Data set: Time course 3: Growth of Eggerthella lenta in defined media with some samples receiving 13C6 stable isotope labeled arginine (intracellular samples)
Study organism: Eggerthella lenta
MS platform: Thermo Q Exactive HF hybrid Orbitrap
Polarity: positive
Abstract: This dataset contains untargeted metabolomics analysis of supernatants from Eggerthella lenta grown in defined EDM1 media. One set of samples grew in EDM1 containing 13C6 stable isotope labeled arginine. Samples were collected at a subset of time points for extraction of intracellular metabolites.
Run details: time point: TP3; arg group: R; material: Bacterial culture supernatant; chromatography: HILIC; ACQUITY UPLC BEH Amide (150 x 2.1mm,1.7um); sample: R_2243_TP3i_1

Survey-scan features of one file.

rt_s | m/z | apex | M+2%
62 | 158.9490 | 6.0e5 | -
62 | 182.9622 | 5.8e5 | -
62 | 141.9516 | 5.2e5 | -
62 | 366.7985 | 5.0e5 | -
62 | 316.7970 | 4.5e5 | -
62 | 87.0042 | 3.6e5 | -
62 | 314.0148 | 3.4e5 | -
62 | 164.1072 | 3.2e5 | -
62 | 141.9491 | 2.8e5 | -
63 | 114.9564 | 7.0e5 | -
63 | 141.9654 | 6.9e5 | -
63 | 116.9720 | 6.1e5 | -
63 | 98.9693 | 5.3e5 | -
63 | 100.9569 | 5.3e5 | -
63 | 133.9600 | 5.1e5 | -
63 | 111.9685 | 5.0e5 | -
63 | 131.9300 | 4.9e5 | -
63 | 96.9720 | 4.9e5 | -
63 | 141.9640 | 4.7e5 | -
63 | 112.9560 | 4.4e5 | -
63 | 288.1812 | 4.4e5 | -
63 | 96.9611 | 4.3e5 | -
63 | 348.2385 | 3.8e5 | -
63 | 126.9676 | 3.5e5 | -
63 | 320.2434 | 3.5e5 | -
63 | 431.8242 | 3.2e5 | -
63 | 107.0856 | 3.2e5 | -
63 | 390.7980 | 2.6e5 | -
63 | 357.8240 | 2.6e5 | -
63 | 332.9116 | 2.4e5 | -
63 | 141.9900 | 2.4e5 | -
63 | 435.8207 | 2.4e5 | -
63 | 154.9671 | 2.4e5 | -
63 | 141.9279 | 2.3e5 | -
64 | 123.0806 | 7.1e5 | -
64 | 91.0544 | 5.6e5 | -
64 | 135.0806 | 3.7e5 | -
64 | 188.9791 | 3.7e5 | -
64 | 108.0578 | 3.3e5 | -
64 | 145.9795 | 3.1e5 | -
64 | 107.0704 | 2.5e5 | -
64 | 113.0598 | 2.3e5 | -
64 | 101.0598 | 2.2e5 | -
64 | 393.2862 | 1.6e5 | -
64 | 211.1696 | 7.1e5 | -
64 | 142.9914 | 5.2e5 | -
64 | 138.0916 | 5.1e5 | -
64 | 199.1334 | 5.1e5 | -
64 | 157.9741 | 4.7e5 | -
64 | 105.0701 | 3.9e5 | -
64 | 182.9757 | 3.8e5 | -
64 | 121.1014 | 3.2e5 | -
65 | 185.9835 | 2.2e5 | -
65 | 197.1539 | 2.2e5 | -
66 | 714.5014 | 6.9e5 | -
66 | 656.4593 | 5.6e5 | -
66 | 246.1705 | 5.4e5 | -
66 | 294.1914 | 5.1e5 | -
66 | 692.4877 | 4.2e5 | -
66 | 790.5893 | 7.9e5 | -
66 | 419.3171 | 5.8e5 | -
66 | 95.0857 | 5.7e5 | -
66 | 274.2015 | 5.6e5 | -
66 | 372.3478 | 5.2e5 | -
66 | 816.5684 | 4.7e5 | -
66 | 97.0649 | 4.4e5 | -
66 | 795.0565 | 4.2e5 | -
66 | 183.1020 | 4.0e5 | -
66 | 290.2329 | 3.4e5 | -
66 | 174.1129 | 3.2e5 | -
66 | 211.1333 | 3.2e5 | -
66 | 229.1441 | 2.7e5 | -
66 | 214.9728 | 2.7e5 | -
67 | 210.1707 | 7.1e5 | -
67 | 117.0911 | 6.7e5 | -
67 | 128.1072 | 6.3e5 | -
67 | 64.0750 | 5.9e5 | -
67 | 99.5124 | 5.6e5 | -
67 | 227.1643 | 5.4e5 | -
67 | 237.1696 | 4.5e5 | -
67 | 290.2611 | 4.1e5 | -
67 | 314.3420 | 4.0e5 | -
67 | 115.0755 | 3.8e5 | -
67 | 233.1672 | 3.6e5 | -
67 | 258.2793 | 3.5e5 | -
67 | 141.0912 | 2.7e5 | -
67 | 364.2335 | 2.5e5 | -
67 | 111.0806 | 2.5e5 | -
67 | 336.2386 | 2.4e5 | -
67 | 224.1285 | 2.2e5 | -
67 | 137.0963 | 2.0e5 | -
67 | 209.1383 | 7.2e5 | -
67 | 330.3007 | 4.9e5 | -
67 | 163.9907 | 4.2e5 | -
67 | 73.0649 | 4.2e5 | -
67 | 316.3211 | 4.1e5 | -
67 | 313.3214 | 3.9e5 | -
67 | 97.5145 | 3.6e5 | -
67 | 111.0203 | 3.4e5 | -
67 | 184.5400 | 3.4e5 | -
